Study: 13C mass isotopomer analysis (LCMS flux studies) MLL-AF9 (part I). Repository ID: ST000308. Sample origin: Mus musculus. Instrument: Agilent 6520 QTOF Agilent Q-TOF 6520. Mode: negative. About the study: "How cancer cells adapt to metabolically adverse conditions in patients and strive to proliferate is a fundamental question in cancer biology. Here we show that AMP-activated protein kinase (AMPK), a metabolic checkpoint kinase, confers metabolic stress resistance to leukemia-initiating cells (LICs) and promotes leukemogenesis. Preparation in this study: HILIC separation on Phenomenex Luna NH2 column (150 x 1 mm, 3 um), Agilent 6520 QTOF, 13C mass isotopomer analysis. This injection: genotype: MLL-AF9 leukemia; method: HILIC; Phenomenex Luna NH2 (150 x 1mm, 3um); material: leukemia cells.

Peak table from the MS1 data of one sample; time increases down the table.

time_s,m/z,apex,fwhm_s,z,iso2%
855,672.220,3.3e3,65,-,-
855,316.066,1.3e3,12,-,-
855,531.282,1.2e3,37,1,-
855,346.091,1.2e3,64,-,-
856,271.103,4.5e3,9,-,-
857,271.154,2.4e3,19,-,-
857,329.093,2.4e3,28,-,-
857,250.058,2.1e3,18,-,-
857,654.209,1.4e3,81,1,-
858,144.869,4.9e3,76,-,-
858,470.254,2.8e3,68,-,-
858,311.096,2.4e3,9,-,-
858,472.244,1.9e3,58,-,-
858,502.252,1.6e3,43,-,-
858,131.081,1.5e3,13,-,-
859,171.076,4.2e3,17,-,-
859,399.054,1.9e3,18,-,-
860,251.056,2.1e3,14,-,-
860,197.808,2.0e3,10,-,-
860,276.047,1.6e3,19,-,-
861,258.037,4.1e3,8,-,-
861,78.959,3.0e3,17,-,-
861,389.122,2.0e3,72,-,-
861,486.247,1.9e3,78,-,-
861,171.006,1.9e3,6,-,-
861,621.330,1.2e3,11,-,-
862,331.103,3.5e3,70,-,-
862,246.021,1.6e3,9,-,-
862,174.992,1.3e3,12,-,-
863,122.983,1.8e3,10,-,-
863,326.033,1.5e3,38,-,-
864,220.032,4.9e3,14,1,-
864,327.033,2.9e3,14,-,-
864,261.057,2.2e3,25,-,-
864,122.986,1.4e3,14,-,-
865,644.315,2.3e3,8,2,-
865,261.054,1.8e3,15,-,-
865,517.268,1.6e3,51,-,-
865,161.839,1.4e3,12,-,-
866,371.243,3.0e3,7,1,-
866,630.300,1.5e3,7,-,-
867,304.063,1.8e3,35,-,-
867,333.106,1.4e3,28,-,-
868,357.226,1.4e3,6,-,-
868,527.271,1.2e3,12,-,-
869,469.284,4.1e3,9,-,-
869,467.277,3.9e3,10,-,-
870,431.227,4.9e3,5,-,-
870,343.211,2.5e3,7,1,-
870,411.241,2.0e3,6,-,-
870,435.251,1.6e3,9,-,-
870,263.005,1.3e3,41,-,-
870,471.280,1.3e3,7,-,-
871,329.194,1.6e3,10,-,-
871,445.225,1.3e3,19,-,-
871,320.092,1.3e3,10,-,-
872,417.206,1.8e3,9,-,-
872,689.318,1.4e3,8,2,-
873,437.266,2.8e3,10,1,37
873,702.339,1.8e3,6,-,-
873,859.370,1.7e3,8,1,-
873,171.137,1.6e3,203,-,-
873,285.097,1.3e3,35,-,-
874,491.726,3.8e3,8,2,-
874,315.182,2.7e3,9,-,-
874,198.086,2.6e3,15,-,-
874,216.097,1.4e3,16,-,-
874,144.048,1.4e3,17,-,-
875,640.139,3.4e3,8,-,-
875,315.178,2.3e3,8,1,-
875,141.066,2.2e3,12,-,-
875,276.930,2.0e3,9,-,-
875,887.344,1.7e3,13,-,-
875,346.028,1.3e3,8,-,-
876,177.032,5.4e3,18,1,-
876,197.056,3.6e3,17,-,-
876,796.225,3.2e3,11,1,-
876,199.074,2.2e3,11,-,-
876,657.120,2.0e3,10,1,-
876,181.061,1.9e3,16,-,-
876,796.545,1.4e3,26,-,-
876,913.401,1.4e3,7,-,-
876,613.159,1.3e3,9,-,-
877,210.087,4.9e3,16,-,-
877,145.060,3.2e3,15,-,-
877,153.065,2.9e3,17,-,-
877,179.045,2.5e3,15,-,-
877,423.286,2.5e3,15,1,44
877,127.051,2.3e3,14,-,-
877,167.044,2.1e3,14,-,-
877,262.086,2.0e3,12,-,-
877,980.163,1.6e3,12,-,-
877,958.190,1.5e3,12,1,-
877,489.141,1.3e3,9,-,-
877,359.175,1.3e3,8,-,-
877,238.079,1.2e3,16,-,-
878,155.081,3.7e3,15,-,-
878,311.091,3.6e3,23,-,-
878,185.057,2.1e3,16,-,-
878,673.089,1.9e3,15,1,-
878,99.056,1.6e3,13,-,-
878,181.058,1.6e3,15,-,-
878,637.233,1.4e3,13,-,-
878,290.071,1.3e3,11,-,-
879,628.292,3.2e3,8,1,-
879,184.108,2.7e3,16,-,-
879,714.334,1.4e3,8,1,-
880,386.016,2.1e3,17,-,-
880,145.095,1.7e3,32,-,-
881,643.294,2.3e3,8,1,-
881,410.047,1.7e3,13,-,-
882,140.011,3.3e3,12,-,-
883,585.252,2.2e3,9,1,-
883,358.188,1.3e3,8,-,-
884,615.263,5.2e3,7,-,-
884,243.099,2.8e3,6,-,-
884,195.810,2.1e3,226,-,-
884,342.168,1.2e3,6,-,-
885,1086.048,4.0e3,10,2,-
885,240.098,2.6e3,17,-,-
885,1114.062,2.3e3,8,2,-
885,660.131,1.5e3,8,-,-
885,202.072,1.4e3,7,-,-
886,1085.551,3.1e3,9,2,-
886,136.891,1.9e3,29,-,-
886,465.157,1.7e3,4,-,-
886,417.189,1.4e3,6,-,-
886,333.121,1.2e3,7,-,-
886,458.220,1.2e3,15,-,-
887,355.051,4.2e3,6,-,-
887,479.166,3.5e3,6,1,-
887,173.105,2.1e3,8,-,-
887,373.168,1.6e3,8,-,-
887,543.252,1.5e3,8,-,-
887,502.229,1.4e3,5,-,-
887,302.139,1.3e3,8,-,-
888,356.050,4.8e3,16,-,-
888,320.078,2.4e3,17,-,-
888,568.300,2.3e3,7,1,-
888,567.296,2.0e3,8,-,-
888,227.103,1.5e3,9,-,-
888,316.148,1.3e3,10,-,-
889,253.073,3.3e3,7,-,-
889,619.239,1.3e3,30,-,-
890,406.155,1.6e3,22,-,-
890,332.133,1.5e3,6,-,-
890,275.098,1.5e3,14,-,-
890,458.215,1.3e3,30,-,-
890,359.148,1.3e3,9,-,-
891,392.143,3.8e3,5,1,-
891,326.036,1.2e3,25,-,-
891,196.107,1.2e3,23,-,-
892,134.893,4.3e3,104,-,-
892,465.152,1.8e3,7,1,-
892,210.930,1.6e3,10,-,-
892,285.100,1.5e3,54,-,-
892,474.225,1.2e3,17,-,-
892,890.365,1.2e3,8,-,-
892,239.057,1.2e3,8,-,-
893,617.239,2.9e3,38,-,-
893,230.134,2.4e3,6,-,-
894,304.068,1.7e3,7,-,-
894,248.043,1.2e3,13,-,-
895,374.149,1.5e3,21,-,-
895,285.097,1.3e3,8,-,-
896,372.137,2.8e3,11,-,-
896,173.101,2.2e3,13,-,-
896,271.100,1.6e3,10,-,-
896,423.094,1.6e3,22,-,-
896,225.043,1.4e3,10,-,-
896,415.174,1.2e3,13,-,-
897,227.091,4.8e3,7,-,-
897,376.134,2.6e3,19,-,-
897,346.123,2.2e3,6,-,-
897,304.063,1.9e3,18,-,-
897,317.101,1.6e3,20,-,-
897,333.114,1.2e3,18,-,-
898,171.041,3.3e3,8,-,-
898,228.095,2.5e3,13,-,-
898,224.022,2.0e3,7,-,-
898,501.257,1.8e3,7,-,-
898,235.180,1.3e3,55,-,-
899,249.031,4.6e3,9,-,-
899,345.089,3.5e3,19,-,-
899,276.931,3.4e3,29,-,-
899,399.050,2.6e3,15,-,-
899,271.154,2.1e3,20,-,-
900,257.924,5.4e3,31,-,-
900,259.919,4.3e3,36,-,-
900,315.041,4.3e3,10,-,-
900,279.097,2.4e3,9,-,-
900,327.031,2.4e3,23,-,-
900,331.105,2.3e3,20,-,-
900,319.089,2.1e3,9,-,-
900,129.091,1.5e3,34,-,-
900,316.059,1.4e3,18,-,-
900,315.107,1.3e3,9,-,-
901,157.086,2.3e3,7,-,-
901,311.088,1.6e3,10,-,-
901,389.122,1.5e3,20,-,-
901,127.053,1.4e3,6,-,-
901,488.268,1.4e3,8,-,-
902,275.090,4.5e3,8,-,-
902,291.086,3.7e3,10,1,-
902,201.075,2.7e3,6,-,-
902,465.160,1.9e3,28,-,-
902,489.275,1.5e3,30,-,-
903,208.933,4.1e3,33,-,-
903,359.121,3.6e3,12,-,-
903,201.109,2.1e3,10,-,-
903,210.932,1.9e3,25,-,-
903,358.154,1.4e3,14,-,-
904,144.066,5.3e3,7,-,-
904,190.062,5.2e3,7,-,-
904,170.046,2.8e3,7,-,-
904,260.089,2.4e3,18,-,-
904,302.099,2.2e3,8,-,-
904,331.918,2.1e3,22,-,-
904,517.269,1.4e3,23,-,-
904,243.155,1.4e3,13,-,-
905,501.262,1.6e3,17,-,-
906,159.065,1.7e3,10,-,-
906,425.084,1.3e3,28,-,-
906,200.055,1.3e3,8,-,-
907,156.030,4.3e3,6,-,-
907,114.020,3.6e3,7,-,-
907,203.089,3.2e3,4,-,-
907,529.285,1.5e3,36,-,-
907,246.067,1.4e3,5,-,-
908,204.049,4.7e3,6,-,-
908,88.040,4.1e3,7,-,-
908,265.022,3.2e3,6,-,-
908,177.038,1.8e3,9,-,-
908,145.091,1.5e3,14,-,-
908,474.218,1.2e3,5,-,-
910,145.052,4.4e3,4,-,-
910,85.030,1.9e3,4,-,-
910,101.024,1.6e3,8,-,-
910,188.986,1.5e3,6,-,-
911,112.040,3.9e3,8,-,-
911,142.051,1.6e3,7,-,-
912,303.056,2.4e3,4,-,-
912,367.086,1.9e3,18,1,-
912,68.051,1.2e3,5,-,-
913,168.981,3.0e3,8,-,-
914,238.990,3.9e3,7,-,-
915,73.027,2.7e3,5,-,-
915,309.099,2.0e3,11,-,-
916,119.030,3.3e3,9,-,-
916,617.238,2.5e3,368,-,-
917,386.968,4.0e3,8,-,-
917,322.044,3.5e3,9,-,-
917,174.971,2.5e3,10,-,-
917,159.010,2.4e3,9,-,-
917,206.937,1.6e3,6,-,-
917,192.969,1.6e3,5,-,-
917,547.162,1.6e3,12,-,-
918,138.986,2.5e3,9,-,-
918,617.153,2.3e3,9,-,-
919,137.026,1.3e3,12,-,-
920,190.971,1.3e3,4,-,-
922,572.079,2.7e3,8,-,-
923,353.073,2.4e3,17,-,-
923,220.030,1.9e3,13,-,-
923,197.153,1.8e3,11,-,-
924,315.050,2.8e3,9,-,-
924,317.061,2.2e3,7,-,-
924,314.048,2.0e3,6,-,-
924,316.058,1.8e3,12,-,-
924,290.084,1.6e3,15,-,-
925,315.046,2.7e3,13,-,-
926,85.029,5.2e3,7,-,-
926,223.026,1.6e3,9,-,-
926,231.084,1.3e3,11,-,-
927,302.531,3.4e3,9,-,-
927,318.079,2.8e3,6,-,-
927,345.087,2.1e3,14,-,-
927,142.050,1.8e3,15,-,-
927,263.005,1.5e3,49,-,-
927,309.082,1.5e3,8,-,-
927,302.055,1.4e3,8,-,-
928,442.135,3.6e3,15,-,-
928,208.934,3.0e3,9,-,-
928,187.061,2.3e3,9,-,-
928,679.998,2.0e3,8,1,81
928,917.822,1.6e3,8,3,-
928,210.928,1.5e3,8,-,-
929,249.033,4.0e3,7,-,-
929,563.067,3.1e3,8,1,-
929,119.034,2.7e3,58,-,-
929,295.091,2.5e3,7,-,-
929,632.068,2.5e3,8,1,37
929,644.025,2.1e3,7,-,-
929,248.036,1.6e3,11,-,-
929,303.534,1.5e3,11,-,-
929,494.047,1.5e3,8,-,-
929,327.032,1.4e3,6,-,-
930,710.049,2.2e3,8,1,51
930,235.995,1.3e3,4,-,-
931,213.015,4.0e3,10,-,-
931,154.945,3.6e3,17,-,-
931,305.047,3.0e3,17,-,-
931,195.014,2.7e3,5,-,-
931,282.036,1.4e3,6,-,-
932,384.983,2.6e3,13,-,-
932,113.059,1.3e3,6,-,-
933,323.026,3.4e3,5,-,-
933,157.049,1.8e3,7,-,-
933,215.032,1.6e3,11,-,-
933,146.043,1.6e3,16,-,-
934,589.035,5.3e3,8,1,48
934,537.043,2.1e3,8,-,-
934,265.081,2.1e3,8,-,-
934,640.976,1.8e3,10,1,-
935,205.035,2.2e3,7,-,-
935,327.981,2.1e3,4,-,-
935,250.991,1.9e3,6,-,-
935,524.048,1.9e3,7,1,50
935,671.028,1.6e3,8,1,53
935,587.027,1.4e3,8,-,-
935,249.980,1.2e3,6,-,-
935,645.020,1.2e3,5,-,-
936,268.971,2.6e3,4,-,-
936,386.998,2.3e3,8,1,-
936,156.929,1.8e3,8,-,-
936,356.989,1.7e3,9,-,-
936,918.440,1.3e3,6,-,-
937,252.914,5.2e3,6,-,-
937,96.967,4.8e3,13,-,-
937,326.976,3.4e3,6,-,-
937,300.047,3.4e3,19,-,-
937,212.960,2.0e3,9,-,-
937,302.053,1.7e3,10,-,-
938,404.043,4.9e3,10,-,-
938,358.996,3.5e3,7,-,-
938,232.021,2.9e3,10,-,-
938,319.042,2.8e3,6,-,-
938,664.116,2.5e3,8,1,34
938,405.035,1.5e3,10,-,-
938,138.981,1.3e3,16,-,-
939,233.023,2.1e3,8,-,-
939,192.960,2.0e3,22,-,-
939,197.957,1.6e3,8,-,-
939,366.925,1.3e3,6,-,-
939,285.098,1.3e3,15,-,-
940,321.049,5.1e3,7,-,-
940,290.036,3.8e3,6,-,-
940,260.919,3.2e3,37,-,-
940,188.960,2.0e3,6,-,-
940,304.060,1.9e3,27,-,-
940,78.959,1.3e3,14,-,-
940,558.066,1.2e3,12,-,-
941,198.998,1.9e3,7,-,-
941,293.044,1.6e3,9,-,-
942,981.019,2.7e3,461,-,-
942,318.986,2.0e3,10,-,-
942,195.030,1.7e3,11,-,-
942,143.047,1.3e3,13,-,-
943,675.317,2.2e3,8,2,-
943,331.098,2.0e3,10,-,-
943,288.065,1.6e3,25,-,-
943,782.042,1.6e3,8,3,-
943,444.237,1.3e3,33,-,-
944,232.923,3.9e3,34,-,-
944,274.054,2.5e3,12,-,-
944,336.900,1.7e3,34,1,-
944,288.069,1.3e3,9,-,-
944,389.119,1.3e3,5,-,-
945,257.924,5.4e3,26,-,-
945,249.033,4.4e3,12,-,-
945,470.139,2.7e3,8,1,-
945,276.932,2.6e3,25,-,-
945,444.129,2.3e3,12,1,-
945,521.109,2.3e3,11,1,-
945,354.051,1.6e3,18,-,-
945,529.290,1.5e3,15,1,57
945,711.315,1.5e3,8,2,-
945,329.086,1.5e3,15,-,-
946,380.001,3.8e3,9,-,-
946,400.023,3.4e3,7,-,-
946,332.917,3.3e3,33,-,-
946,210.934,2.1e3,5,-,-
946,318.079,1.8e3,9,-,-
946,388.131,1.7e3,12,-,-
947,501.264,1.9e3,33,-,-
947,338.064,1.8e3,10,-,-
947,520.112,1.6e3,10,-,-
947,748.365,1.2e3,8,3,-
948,719.349,3.9e3,8,3,-
948,618.233,3.2e3,406,-,-
949,1079.530,4.0e3,9,2,-
949,330.067,2.9e3,8,-,-
949,165.020,2.9e3,10,-,-
951,280.022,2.9e3,9,1,28
951,384.996,1.9e3,9,-,-
952,382.990,4.7e3,7,-,-
952,647.065,4.3e3,6,-,-
952,648.066,3.3e3,5,-,-
952,403.009,3.3e3,8,-,-
952,383.994,2.5e3,7,-,-
